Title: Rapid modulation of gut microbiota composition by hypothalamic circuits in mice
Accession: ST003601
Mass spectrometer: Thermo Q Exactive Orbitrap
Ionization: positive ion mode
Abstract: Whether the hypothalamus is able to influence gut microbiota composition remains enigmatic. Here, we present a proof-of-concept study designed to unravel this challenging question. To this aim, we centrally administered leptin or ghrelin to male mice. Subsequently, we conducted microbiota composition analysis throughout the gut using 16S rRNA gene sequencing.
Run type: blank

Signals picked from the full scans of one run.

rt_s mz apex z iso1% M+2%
1640 305.8053 2.6e4 - - -
1643 72.0808 2.3e5 - - -
1643 196.1080 2.5e4 - - -
1643 503.5009 1.6e4 - - -
1647 90.0942 3.6e4 - - -
1647 201.8649 2.2e4 - - -
1647 188.1644 1.6e4 - - -
1650 83.0405 2.1e5 - - -
1650 95.0635 6.0e4 - - -
1650 81.0257 6.0e4 - - -
1650 114.0703 4.6e4 - - -
1650 83.0714 3.9e4 - - -
1653 249.8437 5.0e4 - - -
1653 341.9232 2.5e4 - - -
1653 355.3394 2.3e4 - - -
1653 109.0760 2.2e4 - - -
1653 251.8409 2.0e4 - - -
1653 190.1072 1.9e4 - - -
1656 141.1133 2.9e5 - - -
1656 61.0399 2.4e5 - - -
1656 230.9147 1.6e5 - - -
1656 224.8920 4.9e4 - - -
1656 307.8023 3.3e4 - - -
1656 91.0290 2.6e4 - - -
1656 277.9098 2.1e4 - - -
1656 400.3202 2.0e4 - - -
1656 187.0865 2.0e4 - - -
1656 354.2786 1.9e4 - - -
1656 106.0684 1.8e4 - - -
1659 66.0340 2.4e5 - - -
1659 213.9827 2.2e5 - - -
1659 83.0799 1.8e5 - - -
1659 82.0526 8.8e4 - - -
1659 181.8992 8.6e4 - - -
1659 203.8620 2.6e4 - - -
1659 142.0974 2.5e4 - - -
1659 171.1126 2.2e4 - - -
1659 137.1073 2.0e4 - - -
1663 79.9898 3.9e5 - - -
1663 266.8766 5.9e4 - - -
1663 247.8467 5.2e4 - - -
1663 503.5008 2.7e4 - - -
1663 354.9313 2.0e4 - - -
1663 205.0969 2.0e4 - - -
1663 208.1331 1.9e4 - - -
1663 218.8916 1.7e4 - - -
1666 72.0808 2.7e5 - - -
1666 60.0811 2.4e5 - - -
1666 215.9793 7.4e4 - - -
1666 174.9533 5.8e4 - - -
1666 164.9673 5.5e4 - - -
1666 211.1076 2.3e4 - - -
1666 132.0032 2.1e4 - - -
1669 211.9518 4.3e4 - - -
1669 190.0198 2.8e4 - - -
1669 426.3399 2.3e4 - - -
1669 184.1080 2.3e4 - - -
1669 152.0585 2.2e4 - - -
1669 173.0045 1.9e4 - - -
1669 441.3396 1.7e4 - - -
1672 81.0424 1.3e5 - - -
1672 225.8809 3.0e4 - - -
1672 480.3677 1.9e4 - - -
1675 84.0443 6.9e4 - - -
1675 81.0641 6.3e4 - - -
1675 100.0505 3.3e4 - - -
1675 202.1801 2.2e4 - - -
1675 130.0651 2.1e4 - - -
1675 204.0866 2.0e4 - - -
1675 200.9037 1.8e4 - - -
1679 195.1491 1.8e4 - - -
1682 196.1261 1.6e4 - - -
1685 61.0399 2.5e5 - - -
1685 126.0549 8.8e4 - - -
1685 125.9388 4.5e4 - - -
1685 105.0739 4.1e4 - - -
1685 123.0997 3.2e4 - - -
1685 246.8888 2.3e4 - - -
1685 171.1127 2.3e4 - - -
1685 140.1070 2.3e4 - - -
1685 205.8622 2.1e4 - - -
1685 167.0927 1.7e4 - - -
1688 67.0418 3.7e5 - - -
1688 72.0808 2.6e5 - - -
1688 232.9115 1.1e5 - - -
1688 189.8882 4.2e4 - - -
1688 172.0968 2.0e4 - - -
1688 126.1276 1.9e4 - - -
1688 138.1156 1.7e4 - - -
1691 170.1175 2.4e4 - - -
1691 74.0713 2.1e4 - - -
1691 820.7372 1.9e4 - - -
1694 81.0524 2.1e4 - - -
1698 424.3053 2.6e4 - - -
1701 104.0369 3.1e4 - - -
1704 83.0683 7.2e4 - - -
1704 377.3237 3.5e4 - - -
1704 91.0519 2.5e4 - - -
1704 392.3153 2.5e4 - - -
1704 207.1589 2.2e4 - - -
